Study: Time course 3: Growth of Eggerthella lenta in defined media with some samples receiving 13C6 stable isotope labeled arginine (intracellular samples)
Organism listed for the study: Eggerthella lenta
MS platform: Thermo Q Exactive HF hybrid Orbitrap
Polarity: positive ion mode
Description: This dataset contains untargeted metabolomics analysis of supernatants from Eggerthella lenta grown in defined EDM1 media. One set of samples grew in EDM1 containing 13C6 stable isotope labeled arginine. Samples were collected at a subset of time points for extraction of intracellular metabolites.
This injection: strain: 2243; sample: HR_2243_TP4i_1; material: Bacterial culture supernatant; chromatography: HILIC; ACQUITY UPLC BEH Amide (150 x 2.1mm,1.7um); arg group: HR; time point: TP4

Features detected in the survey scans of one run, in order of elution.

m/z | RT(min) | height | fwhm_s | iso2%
196.1806 | 10.79 | 1.8e5 | 21 | -
103.9556 | 10.79 | 1.2e5 | 31 | -
198.1964 | 10.79 | 7.6e4 | 4 | -
209.0923 | 10.79 | 5.5e4 | 27 | -
214.1054 | 10.80 | 4.8e5 | 15 | -
87.0918 | 10.80 | 2.3e5 | 14 | -
219.0482 | 10.81 | 6.2e4 | 147 | -
61.0399 | 10.82 | 2.1e5 | 24 | -
214.0604 | 10.86 | 1.4e5 | 16 | -
628.3841 | 10.87 | 5.2e4 | 41 | -
97.9689 | 10.88 | 3.1e5 | 46 | -
88.0758 | 10.88 | 2.3e5 | 8 | -
120.0657 | 10.88 | 2.3e5 | 99 | -
74.0602 | 10.88 | 2.3e5 | 11 | -
70.0653 | 10.88 | 2.2e5 | 7 | -
214.3127 | 10.88 | 5.6e4 | 8 | -
196.1616 | 10.89 | 2.5e5 | 7 | -
231.1112 | 10.89 | 1.8e5 | 6 | -
197.1682 | 10.89 | 1.0e5 | 14 | -
214.2032 | 10.89 | 7.0e4 | 4 | -
198.1770 | 10.90 | 2.9e5 | 9 | -
113.9638 | 10.90 | 2.4e5 | 41 | -
214.1158 | 10.90 | 1.8e5 | 7 | -
215.0807 | 10.90 | 1.0e5 | 9 | -
214.0403 | 10.90 | 8.0e4 | 14 | -
213.9756 | 10.90 | 5.5e4 | 7 | -
214.0706 | 10.91 | 3.9e5 | 10 | -
159.0267 | 10.92 | 6.3e4 | 19 | -
215.0349 | 10.92 | 4.9e4 | 18 | -
196.1213 | 10.93 | 5.5e4 | 11 | -
88.0758 | 10.96 | 2.1e5 | 3 | -
214.1406 | 10.96 | 7.3e4 | 4 | -
214.1313 | 10.96 | 7.3e4 | 7 | -
95.0493 | 10.97 | 6.1e5 | 35 | -
90.0551 | 10.97 | 4.9e5 | 4 | -
214.1496 | 10.97 | 3.2e5 | 11 | -
70.0653 | 10.97 | 2.1e5 | 6 | -
132.1048 | 10.97 | 4.6e4 | 7 | -
182.1905 | 11.00 | 4.1e4 | 43 | -
87.0917 | 11.01 | 1.9e5 | 5 | -
121.0875 | 11.02 | 1.4e5 | 20 | -
86.0601 | 11.03 | 3.0e5 | 15 | -
113.9638 | 11.03 | 2.7e5 | 20 | -
88.0758 | 11.03 | 2.5e5 | 10 | -
70.0653 | 11.03 | 2.4e5 | 7 | -
78.0423 | 11.03 | 7.4e4 | 21 | -
175.1192 | 11.03 | 4.1e4 | 18 | -
196.1561 | 11.04 | 9.3e4 | 22 | -
214.0441 | 11.04 | 6.7e4 | 7 | -
215.0770 | 11.04 | 6.1e4 | 11 | -
196.1874 | 11.04 | 4.7e4 | 29 | -
214.0671 | 11.05 | 3.1e5 | 6 | -
214.0560 | 11.07 | 1.1e5 | 16 | -
214.1262 | 11.07 | 1.0e5 | 16 | -
198.1957 | 11.08 | 6.0e4 | 13 | -
227.2196 | 11.08 | 4.5e4 | 6 | -
84.9598 | 11.09 | 5.9e5 | 8 | -
60.0446 | 11.09 | 5.2e5 | 9 | -
196.1799 | 11.09 | 1.6e5 | 16 | -
231.1302 | 11.09 | 8.2e4 | 20 | -
106.0493 | 11.09 | 4.3e4 | 8 | -
95.0492 | 11.10 | 6.6e5 | 13 | -
86.0601 | 11.10 | 2.9e5 | 4 | -
74.0601 | 11.10 | 2.5e5 | 4 | -
61.0398 | 11.10 | 2.1e5 | 6 | -
196.1186 | 11.10 | 7.1e4 | 47 | -
118.0686 | 11.10 | 4.6e4 | 9 | -
215.1509 | 11.11 | 5.3e4 | 50 | -
120.1035 | 11.12 | 5.0e5 | 11 | -
84.0445 | 11.12 | 1.3e5 | 26 | -
87.0918 | 11.13 | 1.8e5 | 13 | -
214.9775 | 11.13 | 1.1e5 | 10 | -
214.1327 | 11.13 | 7.6e4 | 7 | -
119.0856 | 11.13 | 7.6e4 | 11 | -
196.2209 | 11.13 | 5.8e4 | 20 | -
97.9689 | 11.14 | 3.1e5 | 11 | -
61.0399 | 11.14 | 2.2e5 | 8 | -
214.0637 | 11.14 | 1.7e5 | 24 | -
195.1231 | 11.14 | 5.5e4 | 39 | -
72.9372 | 11.14 | 5.4e4 | 39 | -
213.2075 | 11.15 | 1.1e5 | 16 | -
214.2041 | 11.15 | 5.7e4 | 16 | -
214.1406 | 11.16 | 6.2e4 | 3 | -
88.0758 | 11.18 | 2.6e5 | 3 | -
97.9689 | 11.20 | 3.0e5 | 10 | -
216.0809 | 11.20 | 1.4e5 | 24 | -
107.0704 | 11.20 | 1.2e5 | 173 | -
196.1527 | 11.20 | 6.7e4 | 5 | -
166.0979 | 11.20 | 4.1e4 | 22 | -
70.0653 | 11.21 | 2.2e5 | 8 | -
214.1154 | 11.21 | 1.8e5 | 7 | -
197.1683 | 11.21 | 9.3e4 | 23 | -
196.1836 | 11.23 | 6.8e4 | 10 | -
78.0422 | 11.23 | 6.6e4 | 3 | -
214.1442 | 11.25 | 3.0e5 | 6 | -
150.0585 | 11.25 | 1.7e5 | 28 | -
214.2060 | 11.25 | 6.7e4 | 8 | -
214.0313 | 11.26 | 4.2e5 | 8 | -
74.0602 | 11.26 | 2.7e5 | 10 | -
88.0758 | 11.26 | 2.4e5 | 12 | -
196.1806 | 11.26 | 1.7e5 | 8 | -
218.1534 | 11.26 | 5.0e4 | 28 | -
214.3110 | 11.26 | 4.4e4 | 7 | -
86.0601 | 11.27 | 3.2e5 | 10 | -
139.9634 | 11.27 | 1.1e5 | 65 | -
78.0422 | 11.27 | 6.3e4 | 4 | -
120.0809 | 11.28 | 2.6e5 | 43 | -
158.0242 | 11.28 | 1.3e5 | 5 | -
216.0809 | 11.28 | 1.2e5 | 5 | -
198.1814 | 11.29 | 1.4e5 | 5 | -
196.1517 | 11.32 | 7.3e4 | 7 | -
196.2212 | 11.32 | 6.9e4 | 12 | -
60.0446 | 11.33 | 4.1e5 | 3 | -
86.0601 | 11.33 | 2.9e5 | 3 | -
213.1241 | 11.33 | 4.7e4 | 19 | -
214.0330 | 11.35 | 4.3e5 | 12 | -
214.1122 | 11.35 | 2.6e5 | 18 | -
70.0653 | 11.35 | 2.4e5 | 7 | -
150.0585 | 11.35 | 1.7e5 | 27 | -
228.2325 | 11.35 | 4.1e4 | 6 | -
214.1264 | 11.36 | 9.9e4 | 26 | -
132.1045 | 11.36 | 7.3e4 | 10 | -
158.0352 | 11.36 | 6.3e4 | 5 | -
196.1597 | 11.38 | 2.0e5 | 12 | -
214.0278 | 11.38 | 1.4e5 | 3 | -
158.0196 | 11.38 | 6.6e4 | 35 | -
95.0492 | 11.39 | 6.8e5 | 9 | -
84.9598 | 11.39 | 3.8e5 | 11 | -
213.9753 | 11.39 | 5.7e4 | 23 | -
462.1474 | 11.39 | 4.3e4 | 17 | -
214.1194 | 11.41 | 9.5e4 | 5 | -
214.1394 | 11.41 | 7.1e4 | 6 | -
196.1596 | 11.42 | 2.5e5 | 24 | -
196.1537 | 11.42 | 8.8e4 | 14 | -
61.0399 | 11.43 | 2.4e5 | 12 | -
119.0856 | 11.43 | 7.3e4 | 5 | -
214.1328 | 11.43 | 6.5e4 | 8 | -
196.1836 | 11.43 | 6.4e4 | 9 | -
213.9673 | 11.43 | 5.4e4 | 5 | -
60.0446 | 11.44 | 4.6e5 | 9 | -
74.0602 | 11.44 | 3.3e5 | 7 | -
75.0999 | 11.44 | 1.3e5 | 36 | -
232.1144 | 11.44 | 6.5e4 | 6 | -
196.1789 | 11.45 | 1.7e5 | 13 | -
198.1957 | 11.45 | 6.6e4 | 10 | -
291.9071 | 11.45 | 4.6e4 | 6 | -
118.0688 | 11.45 | 4.4e4 | 4 | -
90.0551 | 11.46 | 6.2e5 | 30 | -
88.0758 | 11.46 | 2.6e5 | 11 | -
105.0449 | 11.46 | 2.5e5 | 43 | -
70.0653 | 11.46 | 2.4e5 | 7 | -
214.9721 | 11.46 | 2.0e5 | 5 | -
213.2128 | 11.46 | 1.8e5 | 5 | -
102.0914 | 11.46 | 1.1e5 | 71 | -
216.0733 | 11.46 | 6.3e4 | 11 | -
230.0857 | 11.46 | 4.2e4 | 13 | -
86.0601 | 11.47 | 4.2e5 | 14 | -
214.1226 | 11.47 | 1.1e5 | 13 | -
214.2115 | 11.47 | 6.4e4 | 18 | -
195.1233 | 11.47 | 5.2e4 | 23 | -
219.0480 | 11.47 | 5.0e4 | 7 | -
216.0809 | 11.48 | 1.6e5 | 3 | -
140.9974 | 11.48 | 4.6e4 | 5 | -
105.0449 | 11.49 | 2.3e5 | 12 | -
159.0267 | 11.49 | 6.0e4 | 17 | -
90.0551 | 11.50 | 5.4e5 | 2 | -
70.0652 | 11.50 | 2.7e5 | 3 | -
213.2074 | 11.52 | 1.1e5 | 21 | -
214.9771 | 11.52 | 9.5e4 | 7 | -
74.0601 | 11.54 | 2.9e5 | 5 | -
215.1028 | 11.54 | 1.2e5 | 8 | -
60.0446 | 11.55 | 4.8e5 | 7 | -
126.0551 | 11.55 | 1.1e5 | 53 | -
231.1299 | 11.55 | 7.8e4 | 12 | -
78.0422 | 11.55 | 6.4e4 | 5 | -
287.8889 | 11.55 | 4.6e4 | 67 | -
214.1190 | 11.57 | 1.0e5 | 6 | -
197.1683 | 11.57 | 8.0e4 | 17 | -
214.0639 | 11.58 | 2.1e5 | 3 | -
196.1541 | 11.58 | 8.7e4 | 18 | -
213.8678 | 11.58 | 4.4e4 | 4 | -
206.0669 | 11.58 | 4.2e4 | 12 | -
214.1090 | 11.59 | 3.9e5 | 10 | -
119.0856 | 11.59 | 6.9e4 | 11 | -
215.0773 | 11.59 | 6.3e4 | 6 | -
61.0399 | 11.60 | 2.5e5 | 9 | -
158.0213 | 11.61 | 7.9e4 | 4 | -
214.0408 | 11.61 | 5.2e4 | 18 | -
214.1461 | 11.62 | 3.7e5 | 8 | -
159.0267 | 11.62 | 6.6e4 | 22 | -
74.0601 | 11.64 | 2.9e5 | 3 | -
119.0856 | 11.64 | 6.8e4 | 5 | -
155.1180 | 11.64 | 4.1e4 | 21 | -
70.0653 | 11.66 | 2.1e5 | 4 | -
60.0446 | 11.67 | 4.3e5 | 3 | -
78.0422 | 11.67 | 7.1e4 | 9 | -
198.1960 | 11.67 | 6.9e4 | 12 | -
196.1875 | 11.69 | 5.0e4 | 11 | -
214.0303 | 11.70 | 3.8e5 | 5 | -
61.0399 | 11.70 | 2.2e5 | 3 | -
88.0758 | 11.71 | 2.6e5 | 18 | -
107.0703 | 11.71 | 1.2e5 | 3 | -
230.0855 | 11.71 | 4.6e4 | 9 | -
100.0791 | 11.71 | 4.4e4 | 7 | -
95.0492 | 11.72 | 6.8e5 | 9 | -
90.0551 | 11.72 | 6.1e5 | 10 | -
86.0601 | 11.72 | 4.2e5 | 11 | -
70.0653 | 11.72 | 2.4e5 | 6 | -
214.0465 | 11.72 | 6.4e4 | 16 | -
195.1236 | 11.72 | 4.8e4 | 12 | -
61.0399 | 11.74 | 2.4e5 | 4 | -
158.0240 | 11.74 | 1.5e5 | 10 | -
214.1261 | 11.74 | 9.7e4 | 20 | -
518.3183 | 11.76 | 4.1e4 | 7 | -
78.0422 | 11.77 | 6.2e4 | 3 | -
152.1283 | 11.77 | 4.5e4 | 30 | -
214.2043 | 11.78 | 6.4e4 | 10 | -
198.1768 | 11.79 | 2.5e5 | 4 | -
196.1493 | 11.80 | 4.5e4 | 9 | -
70.0652 | 11.81 | 2.5e5 | 3 | -
84.0445 | 11.81 | 1.4e5 | 45 | -
215.1053 | 11.81 | 1.2e5 | 9 | -
95.0492 | 11.82 | 6.7e5 | 8 | -
60.0446 | 11.82 | 5.1e5 | 13 | -
86.0601 | 11.82 | 4.2e5 | 7 | -
119.0856 | 11.82 | 7.4e4 | 18 | -
196.1175 | 11.82 | 5.0e4 | 5 | -
150.0584 | 11.83 | 1.4e5 | 7 | -
214.2091 | 11.85 | 5.6e4 | 8 | -
213.8685 | 11.87 | 4.9e4 | 8 | -
74.0601 | 11.89 | 3.1e5 | 8 | -
88.0758 | 11.89 | 2.6e5 | 2 | -
122.0966 | 11.89 | 1.8e5 | 64 | -
216.0810 | 11.89 | 1.4e5 | 18 | -
73.0889 | 11.90 | 4.1e4 | 2 | -
78.0422 | 11.91 | 6.5e4 | 4 | -
96.0525 | 11.92 | 6.2e4 | 15 | -
214.1117 | 11.93 | 1.9e5 | 5 | -
61.0399 | 11.94 | 2.9e5 | 5 | -
214.1504 | 11.94 | 2.5e5 | 3 | -
229.2000 | 11.94 | 5.0e4 | 18 | -
215.0806 | 11.96 | 1.2e5 | 11 | -
159.0265 | 11.96 | 6.1e4 | 3 | -
215.0774 | 11.96 | 4.7e4 | 9 | -
214.0407 | 11.98 | 7.1e4 | 5 | -
